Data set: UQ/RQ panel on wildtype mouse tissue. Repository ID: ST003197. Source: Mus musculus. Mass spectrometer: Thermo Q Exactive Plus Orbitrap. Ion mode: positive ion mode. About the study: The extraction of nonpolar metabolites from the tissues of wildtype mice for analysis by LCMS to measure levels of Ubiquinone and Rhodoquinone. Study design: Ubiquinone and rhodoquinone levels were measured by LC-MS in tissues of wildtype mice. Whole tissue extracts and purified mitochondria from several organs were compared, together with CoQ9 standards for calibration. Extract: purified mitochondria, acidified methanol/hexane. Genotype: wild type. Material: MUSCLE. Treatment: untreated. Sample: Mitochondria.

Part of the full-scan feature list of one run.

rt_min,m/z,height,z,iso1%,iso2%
4.45,764.646,3.3e4,-,-,-
4.45,737.484,3.2e4,-,-,-
4.45,654.527,3.1e4,-,-,-
4.45,913.714,2.9e4,1,60,-
4.45,793.540,2.8e4,-,-,-
4.45,629.546,2.7e4,-,-,-
4.45,840.692,2.5e4,-,-,-
4.45,696.598,2.3e4,-,-,-
4.45,941.755,2.0e4,-,-,-
4.45,761.478,1.8e4,-,-,-
4.45,661.533,1.7e4,-,-,-
4.45,878.699,1.5e4,-,-,-
4.46,789.596,4.0e4,-,-,-
4.46,713.441,3.8e4,-,-,-
4.46,911.718,3.0e4,-,-,-
4.46,683.545,3.0e4,-,-,-
4.46,857.679,2.5e4,-,-,-
4.46,693.449,2.3e4,-,-,-
4.46,677.031,2.1e4,-,-,-
4.46,655.016,1.6e4,-,-,-
4.46,668.026,1.3e4,-,-,-
4.46,712.049,1.3e4,-,-,-
4.47,981.740,1.3e4,-,-,-
4.48,643.368,2.7e4,-,-,-
4.48,605.390,2.6e4,-,-,-
4.48,602.438,2.6e4,-,-,-
4.48,704.601,2.5e4,-,-,-
4.48,879.574,2.3e4,-,-,-
4.48,641.539,1.8e4,-,-,-
4.49,713.061,1.9e4,-,-,-
4.50,631.556,4.3e4,-,-,-
4.50,782.519,1.8e4,-,-,-
4.51,733.404,4.4e4,1,42,-
4.51,610.542,3.5e4,-,-,-
4.51,613.522,3.2e4,-,-,-
4.51,619.551,2.9e4,-,-,-
4.51,909.567,2.9e4,-,-,-
4.51,687.401,1.7e4,-,-,-
4.52,880.744,4.5e4,-,-,-
4.52,959.783,4.4e4,-,-,-
4.52,931.700,4.1e4,-,-,-
4.52,907.639,3.9e4,-,-,-
4.52,873.634,3.2e4,-,-,-
4.52,951.725,2.8e4,-,-,-
4.52,818.469,2.4e4,-,-,-
4.52,795.548,2.4e4,-,-,-
4.52,699.410,1.9e4,-,-,-
4.53,763.533,4.6e4,1,44,-
4.53,847.617,4.5e4,-,-,-
4.53,671.564,4.5e4,-,-,-
4.53,820.701,4.4e4,1,74,-
4.53,620.543,4.3e4,-,-,-
4.53,720.639,3.1e4,-,-,-
4.53,985.753,2.9e4,-,-,-
4.53,627.567,2.7e4,-,-,-
4.53,630.550,2.5e4,-,-,-
4.53,677.595,2.3e4,-,-,-
4.53,665.604,2.3e4,-,-,-
4.53,686.183,2.2e4,1,50,-
4.54,948.774,4.3e4,-,-,-
4.54,765.665,3.7e4,-,-,-
4.54,901.647,3.6e4,-,-,-
4.54,991.744,3.3e4,-,-,-
4.54,988.758,3.3e4,-,-,-
4.54,989.739,3.2e4,-,-,-
4.54,704.503,2.9e4,-,-,-
4.54,702.409,2.9e4,-,-,-
4.54,670.410,2.6e4,-,-,-
4.54,777.676,2.3e4,-,-,-
4.54,765.517,2.1e4,-,-,-
4.54,746.424,1.4e4,-,-,-
4.55,640.576,4.6e4,-,-,-
4.55,648.583,4.6e4,-,-,-
4.55,978.782,4.5e4,1,59,-
4.55,928.719,4.1e4,-,-,-
4.55,776.654,3.9e4,-,-,-
4.55,879.750,3.5e4,-,-,-
4.55,739.652,3.2e4,-,-,-
4.55,619.341,3.0e4,-,-,-
4.55,851.712,3.0e4,-,-,-
4.55,949.761,2.5e4,-,-,-
4.55,735.641,2.5e4,-,-,-
4.55,763.672,1.8e4,-,-,-
4.55,733.420,1.7e4,-,-,-
4.55,637.386,1.3e4,-,-,-
4.56,753.520,4.0e4,-,-,-
4.56,979.778,2.1e4,-,-,-
4.57,639.589,1.9e4,-,-,-
4.57,669.619,1.6e4,-,-,-
4.58,896.732,4.6e4,-,-,-
4.58,667.456,4.0e4,-,-,-
4.58,732.632,3.3e4,-,-,-
4.58,702.543,3.0e4,-,-,-
4.58,855.708,2.8e4,-,-,-
4.58,757.462,1.7e4,-,-,-
4.59,892.746,3.9e4,-,-,-
4.59,878.761,2.9e4,-,-,-
4.59,906.641,2.8e4,-,-,-
4.59,914.736,2.3e4,-,-,-
4.59,704.515,1.7e4,-,-,-
